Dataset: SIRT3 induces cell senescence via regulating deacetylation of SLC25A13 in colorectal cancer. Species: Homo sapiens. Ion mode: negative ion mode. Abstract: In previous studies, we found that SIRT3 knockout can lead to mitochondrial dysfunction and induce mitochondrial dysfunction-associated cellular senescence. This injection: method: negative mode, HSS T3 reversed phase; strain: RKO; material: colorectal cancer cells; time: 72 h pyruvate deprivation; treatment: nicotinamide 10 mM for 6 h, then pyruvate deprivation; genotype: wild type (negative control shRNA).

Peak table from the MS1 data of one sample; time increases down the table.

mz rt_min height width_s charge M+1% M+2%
424.2452 11.56 7.8e6 5 1 21 -
144.9215 11.56 2.5e6 56 - - -
475.1952 11.58 2.5e6 5 1 25 -
420.2486 11.61 2.8e7 5 1 24 3
374.2431 11.61 1.0e7 5 1 24 3
512.2973 11.63 4.3e7 6 1 27 5
452.2772 11.63 2.2e6 6 1 28 -
450.2608 11.64 2.4e7 5 1 22 -
144.9215 11.64 2.6e6 7 - - -
194.0806 11.75 6.5e6 4 1 10 -
112.9837 11.75 4.3e6 5 - - -
450.2608 11.77 5.4e7 6 1 24 3
408.2501 11.79 2.2e6 6 1 18 -
538.3130 11.85 6.5e7 7 1 28 6
500.2764 11.89 1.7e7 6 1 28 4
476.2762 11.89 4.5e6 6 1 24 -
524.2761 11.92 8.1e6 5 1 32 3
112.9837 11.92 3.9e6 15 - - -
273.0757 11.92 2.3e6 5 1 16 -
526.2919 12.00 3.2e6 5 1 27 -
564.3282 12.00 2.2e6 7 1 31 -
476.2762 12.02 6.4e6 6 1 27 -
315.2525 12.02 2.4e6 5 1 20 -
480.3076 12.06 7.7e6 12 1 27 4
277.1432 12.13 1.3e7 4 1 17 -
388.1538 12.14 1.4e7 5 1 29 4
452.2765 12.19 3.7e6 5 1 21 -
116.9266 12.21 3.1e7 22 - - -
144.9215 12.21 1.3e7 12 - - -
82.9523 12.21 3.9e6 32 - - -
117.9267 12.21 3.4e6 23 1 8 -
132.9215 12.22 2.1e6 8 - - -
233.1533 12.34 2.5e6 4 - - -
144.9216 12.39 2.5e7 11 - - -
452.2765 12.39 1.2e7 7 1 22 4
100.9317 12.39 9.0e6 22 - - -
116.9190 12.39 6.4e6 18 - - -
99.9239 12.39 3.6e6 19 - - -
145.9217 12.39 2.8e6 21 - - -
89.0225 12.40 1.1e7 33 - - -
355.1567 12.40 2.2e6 5 1 24 -
478.2919 12.42 7.4e6 13 1 26 3
433.1386 12.44 6.8e6 4 - - -
144.9215 12.49 2.8e7 4 - - -
372.1589 12.50 3.1e6 5 1 26 -
317.2108 12.50 2.7e6 5 1 23 -
115.9188 12.52 9.2e7 9 1 0 3
381.1723 12.52 9.1e6 7 1 23 -
132.9216 12.52 6.2e6 9 - - -
99.9239 12.52 5.7e6 8 - - -
145.9217 12.52 3.9e6 4 - - -
100.9317 12.53 1.1e7 8 - - -
116.9190 12.53 1.0e7 9 1 6 7
113.9244 12.53 4.7e6 10 - - -
370.2583 12.53 3.7e6 5 1 24 -
243.1952 12.53 2.6e6 4 1 16 -
473.2806 12.55 8.5e6 12 1 31 5
107.0344 12.55 4.0e6 9 1 5 -
281.2473 12.55 3.7e6 7 1 23 -
700.5257 12.55 2.3e6 7 1 49 10
145.9217 12.58 4.1e6 6 1 11 -
397.3055 12.60 2.6e6 4 - - -
249.1483 12.63 8.6e6 4 1 16 -
84.0072 12.63 2.6e6 16 1 5 -
144.9216 12.73 1.0e7 13 - - -
319.2264 12.75 4.8e6 4 1 21 -
106.0392 12.81 1.8e7 4 - - -
99.9239 12.83 2.3e6 27 - - -
89.0225 12.91 8.1e6 14 - - -
132.9215 12.93 2.1e6 6 - - -
327.2316 13.01 6.7e6 5 1 23 -
427.1562 13.01 2.4e6 4 1 31 -
106.0392 13.03 1.9e7 5 - - -
271.2267 13.12 2.4e7 5 1 18 2
83.0232 13.12 5.0e6 55 1 4 -
145.0503 13.12 3.5e6 24 1 7 -
131.0346 13.12 2.3e6 9 1 8 -
303.2317 13.19 1.2e7 5 1 21 3
403.1565 13.19 3.6e6 5 1 28 -
392.2428 13.19 2.5e6 4 1 25 -
374.2321 13.19 2.1e6 4 1 23 -
115.9188 13.21 8.6e7 10 1 0 3
144.9216 13.21 3.3e7 6 - - -
116.9266 13.21 2.0e7 9 - - -
100.9317 13.21 1.1e7 5 - - -
99.9239 13.21 4.8e6 6 - - -
145.9218 13.21 4.2e6 10 1 7 -
113.9244 13.21 4.1e6 12 - - -
107.0344 13.21 4.0e6 13 1 4 -
297.2422 13.22 2.4e7 5 1 19 2
116.9190 13.22 9.6e6 9 1 8 6
132.9216 13.22 5.3e6 11 - - -
342.2271 13.22 3.9e6 5 1 20 -
409.2004 13.24 5.4e6 6 1 29 -
253.2161 13.24 3.0e6 5 1 17 -
429.1720 13.25 2.1e6 5 1 32 -
353.1411 13.27 3.0e6 7 1 22 -
106.0392 13.29 3.0e7 14 1 5 -
144.9215 13.35 1.8e7 4 - - -
379.1565 13.35 3.6e6 5 1 24 -
368.2426 13.37 2.2e6 4 1 21 -
99.9239 13.39 3.2e6 6 - - -
144.9216 13.40 1.7e7 5 - - -
100.9318 13.40 5.3e6 5 - - -
132.9216 13.42 3.1e6 4 - - -
84.0072 13.43 2.6e6 15 - - -
325.1829 13.45 3.5e7 18 1 18 4
311.1674 13.45 1.7e7 18 1 17 4
473.2806 13.45 9.7e6 21 1 31 -
339.1984 13.45 6.0e6 18 1 19 -
297.1516 13.45 3.3e6 19 1 15 -
293.1781 13.45 2.3e6 6 - - -
112.9837 13.47 1.2e7 8 - - -
146.9641 13.47 8.5e6 4 - - -
478.2921 13.48 5.5e7 4 1 27 -
436.2815 13.48 2.1e7 5 1 21 3
231.9303 13.48 1.8e7 8 - - -
192.9272 13.48 1.5e7 3 - - -
599.3179 13.48 9.6e6 4 1 25 7
174.9543 13.48 8.5e6 3 - - -
342.8533 13.48 6.9e6 3 - - -
452.2765 13.48 6.8e6 4 - - -
883.5308 13.48 6.8e6 4 1 55 -
194.9226 13.48 6.5e6 3 - - -
90.9316 13.48 5.9e6 3 - - -
885.5456 13.48 5.3e6 4 1 45 14
189.9299 13.48 5.2e6 3 - - -
509.2863 13.48 4.5e6 4 1 25 -
597.3021 13.48 4.0e6 3 1 29 -
888.6207 13.48 4.0e6 8 1 52 21
619.2862 13.48 3.9e6 3 1 31 -
89.9238 13.48 3.6e6 3 - - -
857.5151 13.48 3.4e6 4 1 51 20
337.8608 13.48 3.3e6 3 - - -
540.3286 13.48 2.7e6 6 1 29 -
464.3126 13.48 2.7e6 5 1 24 -
626.2219 13.48 2.6e6 3 - - -
146.9214 13.48 2.5e6 4 - - -
92.9271 13.48 2.5e6 3 - - -
322.8854 13.48 2.5e6 3 - - -
483.2710 13.48 2.1e6 4 - - -
338.8575 13.50 7.5e6 5 - - -
834.5259 13.50 5.6e6 5 1 60 18
747.5630 13.50 4.8e6 7 1 42 10
103.9183 13.50 3.6e6 3 - - -
774.5258 13.50 2.7e6 9 1 44 -
802.5571 13.50 2.6e6 11 - - -
146.9367 13.51 5.5e6 3 1 4 29
226.9077 13.51 3.1e6 5 - - -
132.8660 13.52 5.7e6 9 - - -
207.9171 13.52 4.8e6 18 - - -
197.8882 13.52 3.8e6 9 - - -
134.8633 13.52 3.0e6 8 - - -
224.9073 13.54 1.3e7 9 - - -
128.0334 13.54 6.2e6 114 - - -
104.9261 13.54 2.4e6 10 - - -
189.8564 13.54 2.1e6 12 - - -
336.8573 13.56 7.1e6 11 - - -
103.9183 13.56 4.3e6 13 1 3 -
187.8593 13.56 3.6e6 12 - - -
190.9268 13.57 2.5e7 15 1 3 -
214.8785 13.60 1.2e7 13 1 2 33
307.8547 13.60 2.8e6 19 - - -
89.0225 13.62 1.0e7 40 - - -
241.8976 13.64 2.2e7 13 - - -
215.8670 13.72 2.4e6 9 - - -
245.8935 13.72 2.2e6 16 - - -
243.8979 13.73 6.0e6 10 - - -
276.8665 13.75 3.1e6 4 - - -
249.8475 13.75 2.8e6 4 - - -
144.9215 13.77 5.3e6 5 - - -
173.9244 13.78 4.0e6 12 1 3 -
99.9239 13.80 6.4e6 7 - - -
116.9195 13.80 2.7e6 10 1 7 -
116.9266 13.83 3.0e8 6 1 0 3
216.8522 13.83 4.1e7 4 - - -
117.9267 13.83 3.6e7 5 1 7 1
115.9188 13.83 3.1e7 8 1 6 3
114.9322 13.83 1.6e7 6 - - -
144.9215 13.83 1.2e7 5 1 1 -
217.8524 13.83 9.5e6 4 1 5 3
316.7772 13.83 9.2e6 4 1 31 13
261.8497 13.83 5.7e6 9 1 15 -
290.8525 13.83 4.9e6 11 1 14 -
134.8927 13.83 4.7e6 8 - - -
214.8578 13.83 4.6e6 4 - - -
416.7022 13.83 2.6e6 4 1 43 21
218.8511 13.83 2.6e6 4 - - -
200.8572 13.83 2.4e6 5 - - -
132.9216 13.83 2.4e6 5 - - -
100.9317 13.84 4.2e6 5 - - -
134.8927 13.84 3.3e6 6 - - -
161.9118 13.84 2.6e6 6 - - -
83.0232 13.89 2.2e6 20 - - -
579.0247 13.92 1.1e7 15 1 17 -
631.9357 13.92 4.0e6 12 1 30 8
241.8976 14.06 2.4e6 31 1 5 -
89.0225 14.30 1.8e7 41 - - -
88.9861 14.35 6.8e6 13 - - -
89.0225 14.37 1.9e7 15 - - -
88.9862 14.62 9.5e6 19 - - -
88.9862 14.79 9.9e6 7 - - -
88.9862 14.85 1.3e7 12 - - -
